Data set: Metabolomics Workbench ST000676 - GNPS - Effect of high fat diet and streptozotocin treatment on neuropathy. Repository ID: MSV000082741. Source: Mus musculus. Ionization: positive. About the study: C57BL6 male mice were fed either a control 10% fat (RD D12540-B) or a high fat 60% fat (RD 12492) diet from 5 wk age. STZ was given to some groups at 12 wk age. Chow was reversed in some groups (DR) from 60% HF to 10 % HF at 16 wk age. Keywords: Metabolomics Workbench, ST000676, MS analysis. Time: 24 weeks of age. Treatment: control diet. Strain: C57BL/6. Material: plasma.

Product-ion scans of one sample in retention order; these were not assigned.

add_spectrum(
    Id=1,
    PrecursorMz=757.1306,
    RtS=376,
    productMz=[125.0009,184.0738,184.0945,478.3132,496.3382],
    RelativeIntensity=[6,100,3,5,17]
)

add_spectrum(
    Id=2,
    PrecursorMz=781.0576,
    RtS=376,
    productMz=[146.9806,184.0716,185.0762,465.2347,575.5048,576.5032,597.4861,598.4915,721.4808,722.4789,745.4855,758.5721,759.5735,760.5751,761.5704,761.6013,762.5938,779.0491],
    RelativeIntensity=[16,62,10,4,32,7,87,38,100,52,4,64,60,66,28,13,11,4]
)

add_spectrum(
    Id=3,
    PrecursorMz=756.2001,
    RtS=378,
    productMz=[124.9995,184.0715,185.0798,615.5373],
    RelativeIntensity=[4,100,12,5]
)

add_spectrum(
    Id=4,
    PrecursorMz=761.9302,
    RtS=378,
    productMz=[124.9990,184.0726,185.0756,186.0771,187.0797,759.1472],
    RelativeIntensity=[4,100,49,38,5,6]
)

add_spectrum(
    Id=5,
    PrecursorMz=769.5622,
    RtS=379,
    productMz=[184.0720,194.0566,575.5030,576.5048,597.4880,600.5134,721.4805,758.5704,759.5743,769.5650],
    RelativeIntensity=[18,3,3,3,10,2,14,100,7,55]
)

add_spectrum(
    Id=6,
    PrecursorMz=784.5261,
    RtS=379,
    productMz=[86.0970,124.9990,184.0723,184.9603,185.0746,186.0764,502.3282,522.3539,782.0824],
    RelativeIntensity=[3,8,100,3,19,8,3,6,17]
)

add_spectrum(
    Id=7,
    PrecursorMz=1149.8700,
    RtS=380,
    productMz=[184.0710,758.5719,759.5740,760.5622,760.5855,780.5509,781.5474,782.5688,783.5723,784.5888,1149.8542],
    RelativeIntensity=[7,100,67,7,6,24,30,54,19,10,23]
)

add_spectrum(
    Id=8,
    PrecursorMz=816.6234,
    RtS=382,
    productMz=[184.0728,758.5716,808.5814,816.6119],
    RelativeIntensity=[13,100,18,46]
)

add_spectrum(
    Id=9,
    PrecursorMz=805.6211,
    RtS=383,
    productMz=[184.0730,622.4881,650.5206,746.4884,747.5743,780.5485,784.5883,785.5887],
    RelativeIntensity=[41,10,3,11,11,5,100,91]
)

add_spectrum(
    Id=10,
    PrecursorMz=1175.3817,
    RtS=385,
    productMz=[184.0726,746.5703,747.5838,758.5724,759.5770,760.5721,780.5485,781.5557,782.5657,783.5938,784.5855,785.5928,786.5931,806.5663,807.5704,808.5824,809.5881,1175.3644],
    RelativeIntensity=[12,10,4,35,16,5,22,17,21,4,100,45,13,42,35,38,3,46]
)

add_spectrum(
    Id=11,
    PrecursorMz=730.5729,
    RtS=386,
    productMz=[184.0719,310.3126,353.2407,448.3225,462.3036,532.5119,550.5097,575.5024,589.5151,601.5062,712.5901,728.2684,730.5660],
    RelativeIntensity=[11,1,1,2,1,1,1,14,1,1,1,1,100]
)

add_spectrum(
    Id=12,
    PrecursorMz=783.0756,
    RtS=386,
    productMz=[124.9988,184.0724,185.0751,758.5738,759.5747,780.5532,781.5538,783.0692],
    RelativeIntensity=[3,100,5,7,5,9,8,4]
)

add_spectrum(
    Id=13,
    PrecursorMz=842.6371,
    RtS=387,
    productMz=[184.0726,784.5859,842.6327],
    RelativeIntensity=[11,100,34]
)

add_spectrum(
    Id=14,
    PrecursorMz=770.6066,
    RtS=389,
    productMz=[579.5354,580.5394,581.5417,753.5559],
    RelativeIntensity=[17,21,100,12]
)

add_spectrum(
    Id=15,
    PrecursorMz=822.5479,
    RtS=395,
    productMz=[184.0729,185.0760,734.5732,735.5725,811.6048],
    RelativeIntensity=[80,3,13,100,4]
)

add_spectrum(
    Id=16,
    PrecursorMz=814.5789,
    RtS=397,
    productMz=[184.0725,185.0748,186.0775,629.5479,631.5101,755.4996,758.5721,810.5883],
    RelativeIntensity=[38,5,4,8,3,17,100,2]
)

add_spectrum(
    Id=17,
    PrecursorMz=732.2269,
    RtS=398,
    productMz=[124.9986,184.0731,185.0757,591.5175],
    RelativeIntensity=[2,100,9,3]
)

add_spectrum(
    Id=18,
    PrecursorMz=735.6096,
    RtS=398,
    productMz=[124.9995,184.0725,185.0754,497.3445,733.2258],
    RelativeIntensity=[4,100,38,3,11]
)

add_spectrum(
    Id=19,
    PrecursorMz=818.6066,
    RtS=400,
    productMz=[184.0730,760.5864,818.6110],
    RelativeIntensity=[22,94,100]
)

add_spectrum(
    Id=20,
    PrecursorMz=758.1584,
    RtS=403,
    productMz=[124.9989,184.0727,185.0760,756.1546],
    RelativeIntensity=[2,100,4,2]
)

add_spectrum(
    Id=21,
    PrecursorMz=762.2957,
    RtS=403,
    productMz=[86.0973,124.9995,184.0728,185.0756,186.0774,497.3416,760.1639],
    RelativeIntensity=[3,7,100,43,19,2,9]
)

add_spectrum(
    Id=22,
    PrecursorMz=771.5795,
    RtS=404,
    productMz=[184.0728,185.0761,577.5201,599.5001,723.4929,760.5875,761.5901],
    RelativeIntensity=[40,4,3,9,15,100,7]
)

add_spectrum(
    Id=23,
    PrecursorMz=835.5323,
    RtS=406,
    productMz=[86.0973,124.9998,184.0726,184.8566,184.9615,185.0749,524.3725,525.3741,652.5377,832.9421],
    RelativeIntensity=[4,9,100,3,5,35,3,4,3,25]
)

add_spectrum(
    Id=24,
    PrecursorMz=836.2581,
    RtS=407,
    productMz=[86.0971,124.9995,184.0726,185.0756,186.0772,832.9419,833.9407],
    RelativeIntensity=[2,5,100,34,11,2,7]
)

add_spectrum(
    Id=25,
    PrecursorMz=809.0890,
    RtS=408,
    productMz=[146.9819,184.0722,603.5335,604.5377,625.5201,626.5190,749.5098,750.5171,760.5816,761.5904,782.5662,783.5752,786.5986,787.6049,788.6061,788.6361,789.6227,809.0793],
    RelativeIntensity=[14,100,25,15,83,47,95,69,50,35,48,36,37,20,19,8,16,34]
)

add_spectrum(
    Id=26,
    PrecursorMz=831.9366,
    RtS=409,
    productMz=[184.0730,185.0756,627.5352,649.5127,773.5054,786.5978,810.6017,811.6074,812.6112,829.8945,829.9337],
    RelativeIntensity=[40,5,4,53,56,10,92,100,21,2,2]
)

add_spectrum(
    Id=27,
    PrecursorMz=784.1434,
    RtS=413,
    productMz=[124.9950,184.0723,185.0754,749.5405,782.0610],
    RelativeIntensity=[3,100,9,4,15]
)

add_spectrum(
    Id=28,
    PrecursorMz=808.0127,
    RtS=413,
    productMz=[146.9793,184.0724,185.0755,603.5337,625.5186,749.5073,786.6032,787.6046,788.6110],
    RelativeIntensity=[3,39,4,6,24,39,77,100,27]
)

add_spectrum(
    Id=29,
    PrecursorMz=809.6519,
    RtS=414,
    productMz=[146.9805,184.0726,604.5415,625.5161,626.5226,649.5206,749.5140,750.5148,773.5101,786.6046,787.6096],
    RelativeIntensity=[5,100,9,10,37,5,12,60,7,50,6]
)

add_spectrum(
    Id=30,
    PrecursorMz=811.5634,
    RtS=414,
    productMz=[86.0971,124.9992,184.0722,184.9612,185.0746,524.3719,525.3732,809.0179],
    RelativeIntensity=[4,9,100,5,38,4,5,21]
)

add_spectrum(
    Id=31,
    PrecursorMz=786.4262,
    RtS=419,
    productMz=[86.0970,124.9994,184.0726,184.9611,502.3315,524.3733,603.5359,784.0966],
    RelativeIntensity=[4,8,100,6,3,8,3,23]
)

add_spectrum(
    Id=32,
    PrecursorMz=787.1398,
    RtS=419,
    productMz=[124.9992,184.0726,185.0754,784.0916,785.0969],
    RelativeIntensity=[4,100,11,2,3]
)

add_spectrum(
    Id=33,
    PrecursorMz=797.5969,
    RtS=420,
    productMz=[184.0725,185.0761,592.5427,607.5692,608.5676,614.5206,625.5172,628.5384,738.5150,749.5125,780.5858,786.6028],
    RelativeIntensity=[100,7,5,10,95,18,5,8,30,7,8,71]
)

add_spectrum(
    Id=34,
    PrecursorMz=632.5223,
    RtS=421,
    productMz=[81.0711,133.0970,135.1212,139.1116,243.2137,245.2310,261.2264,263.2316,335.2626,337.2759,573.1545,597.4857,597.5109,615.4906,615.5158,632.5284],
    RelativeIntensity=[1,3,1,2,5,2,5,2,24,56,2,21,4,27,19,100]
)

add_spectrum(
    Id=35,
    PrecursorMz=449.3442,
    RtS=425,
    productMz=[59.0636,139.0721,406.3729,407.3799],
    RelativeIntensity=[100,10,13,86]
)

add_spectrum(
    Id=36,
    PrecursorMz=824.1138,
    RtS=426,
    productMz=[184.0731,185.0758,629.5528,651.5297,652.5392,775.5325,776.5289,812.6197,813.6213,824.1107],
    RelativeIntensity=[86,4,3,11,8,15,12,100,95,29]
)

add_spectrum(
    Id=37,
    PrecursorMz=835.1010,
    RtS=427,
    productMz=[146.9812,184.0732,629.5516,630.5588,651.5346,652.5367,775.5280,776.5298,812.6186,831.9398,835.1065],
    RelativeIntensity=[10,25,16,10,96,49,100,68,8,4,41]
)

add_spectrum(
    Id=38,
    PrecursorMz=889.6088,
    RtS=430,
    productMz=[163.1113,184.0717,219.1734,362.1701,363.1800,524.2781,525.2847,564.3433,580.3380,581.3408,686.3817,742.4446,743.4521,782.5067,798.5070,799.5132,802.6317,807.6400],
    RelativeIntensity=[5,8,44,10,4,11,6,7,6,8,25,15,19,4,8,100,7,16]
)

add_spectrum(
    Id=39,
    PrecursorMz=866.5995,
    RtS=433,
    productMz=[184.0729,601.5193,725.5169,779.5667,784.5788,808.5925,810.6003],
    RelativeIntensity=[17,8,13,2,100,5,58]
)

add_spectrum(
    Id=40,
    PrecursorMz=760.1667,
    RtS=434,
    productMz=[124.9984,184.0733,185.0764],
    RelativeIntensity=[2,100,4]
)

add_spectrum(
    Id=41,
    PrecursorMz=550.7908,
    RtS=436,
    productMz=[83.0871,88.1134,123.1175,184.0764,252.2628,264.2687,280.2625,424.3419,437.4258,515.4905,515.5274,532.5048,533.3931,533.4387,533.4599,533.5414,534.5123,534.5362],
    RelativeIntensity=[18,14,21,13,34,35,80,49,20,33,22,78,33,89,22,100,50,100]
)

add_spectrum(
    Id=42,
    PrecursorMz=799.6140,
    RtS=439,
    productMz=[184.0719,185.0765,605.5529,627.5312,751.5218,781.6343,788.6174,789.6183],
    RelativeIntensity=[37,3,3,8,12,2,100,5]
)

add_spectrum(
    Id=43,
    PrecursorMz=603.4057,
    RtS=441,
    productMz=[335.1770,370.3458,603.4098],
    RelativeIntensity=[8,26,100]
)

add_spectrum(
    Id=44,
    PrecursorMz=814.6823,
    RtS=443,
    productMz=[124.9993,184.0726,185.0750,524.3714,812.0367],
    RelativeIntensity=[6,100,4,4,19]
)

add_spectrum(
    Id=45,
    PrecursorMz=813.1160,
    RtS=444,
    productMz=[124.9987,184.0723,185.0762,788.6152,789.6194,794.6555,810.5956,811.5977,813.1201],
    RelativeIntensity=[3,100,13,5,4,2,5,5,5]
)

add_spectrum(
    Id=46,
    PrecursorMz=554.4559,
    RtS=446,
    productMz=[147.1210,161.1339,175.1490,264.2669,265.2721,266.2798,369.3525,536.5302,537.4318,554.4609],
    RelativeIntensity=[2,3,3,3,4,2,100,19,6,34]
)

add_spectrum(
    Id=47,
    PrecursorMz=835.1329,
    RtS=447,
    productMz=[184.0730,650.5806,651.5873,774.5814,775.5748,775.6043,776.6108,776.6533,777.5432,777.6183,807.6321,808.5793,809.5812,809.6214,810.6035,814.6349,832.5856,835.1225],
    RelativeIntensity=[100,13,30,18,16,9,47,11,9,20,9,12,11,12,9,55,10,47]
)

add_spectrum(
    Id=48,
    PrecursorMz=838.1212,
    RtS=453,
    productMz=[146.9804,184.0722,631.5537,632.5698,653.5465,654.5493,655.5584,777.5512,778.5453,779.5501,780.5425,780.6182,795.6448,815.6404,821.6517,824.6315,835.9541,838.1199],
    RelativeIntensity=[4,100,2,7,7,32,10,4,41,19,2,4,2,2,3,2,3,17]
)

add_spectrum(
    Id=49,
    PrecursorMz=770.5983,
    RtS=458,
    productMz=[184.0750,250.2512,264.2668,572.5693,579.5477,587.5223,590.5555,590.6010,628.5690,629.5652,629.5947,668.2409,685.4493,711.4916,711.5336,752.6465,753.5098,770.6030],
    RelativeIntensity=[1,1,2,2,2,1,1,4,4,7,7,1,2,2,8,11,1,100]
)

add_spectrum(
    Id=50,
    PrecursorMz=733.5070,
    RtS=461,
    productMz=[71.0609,184.0764,340.2801,340.3036,341.2898,369.3362,592.5710,592.5962,615.1795,715.5821,716.6321,733.5016],
    RelativeIntensity=[10,15,6,3,1,5,63,29,6,9,4,100]
)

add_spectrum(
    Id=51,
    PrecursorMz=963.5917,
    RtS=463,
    productMz=[301.1439,467.2688,604.6008,685.4391,756.5551,790.6305,813.6917,835.6586,836.6850,848.6454,859.6627,946.6823,963.6049],
    RelativeIntensity=[9,14,3,100,7,3,8,4,2,4,6,6,97]
)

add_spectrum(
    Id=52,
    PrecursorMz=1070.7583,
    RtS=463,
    productMz=[184.0697,607.4109,663.4551,663.5001,680.5027,809.6700,907.5381,1010.6043,1010.6370,1070.7585],
    RelativeIntensity=[3,6,100,5,47,18,8,9,15,14]
)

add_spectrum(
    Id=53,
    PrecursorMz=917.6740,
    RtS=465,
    productMz=[652.5968,776.5932,816.6471,835.6667,917.6662],
    RelativeIntensity=[4,14,5,76,100]
)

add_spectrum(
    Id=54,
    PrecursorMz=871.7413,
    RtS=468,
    productMz=[184.0721,813.6842,871.7336],
    RelativeIntensity=[12,100,24]
)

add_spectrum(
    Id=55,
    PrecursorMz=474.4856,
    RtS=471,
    productMz=[59.0619,89.0578,89.0663,107.0717,111.0462,165.0935,275.2414,275.2621,289.2774,301.1487,313.2669,313.2823,439.3523,439.3753,457.3009,457.4569,474.4921],
    RelativeIntensity=[4,8,2,30,3,3,1,13,24,8,4,2,4,1,5,36,100]
)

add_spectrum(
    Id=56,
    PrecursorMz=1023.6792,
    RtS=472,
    productMz=[199.1324,219.1753,311.2318,633.5463,633.8456,652.5964,745.5729,776.5898,835.6785,837.6909,872.6154,904.5847,912.6595,988.6397,988.7092,1006.6262,1006.6976,1023.6873],
    RelativeIntensity=[26,1,2,1,1,1,2,4,21,1,1,2,1,4,1,3,6,100]
)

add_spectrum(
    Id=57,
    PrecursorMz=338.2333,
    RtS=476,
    productMz=[59.0623,60.0643,60.0830,156.0854,205.0926,251.2349,279.1623,303.3227,321.2996,321.3312],
    RelativeIntensity=[100,22,15,2,3,2,3,3,11,3]
)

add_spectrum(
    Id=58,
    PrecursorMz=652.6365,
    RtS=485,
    productMz=[59.0637,88.1112,88.1169,261.1090,301.1421,337.2769,355.3166,374.3614,576.5661,616.5941,634.6201,634.6531,652.6343],
    RelativeIntensity=[5,2,1,1,2,1,1,1,2,3,12,1,100]
)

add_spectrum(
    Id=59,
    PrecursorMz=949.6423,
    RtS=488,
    productMz=[199.0744,219.1733,255.1368,311.1997,367.2624,602.3196,614.3221,652.3025,658.3742,658.4071,708.3578,714.4424,764.4285,820.4910,876.5524,932.6188,949.6444],
    RelativeIntensity=[2,23,8,8,1,1,1,1,1,1,1,2,7,15,22,24,100]
)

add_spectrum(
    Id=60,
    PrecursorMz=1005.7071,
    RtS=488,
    productMz=[199.0738,219.1721,255.1373,311.2002,367.2629,423.3251,602.3203,658.3833,714.4506,764.4254,820.4895,876.5527,932.6158,988.6858,1005.7050],
    RelativeIntensity=[2,14,12,21,4,4,1,1,1,3,11,22,33,3,100]
)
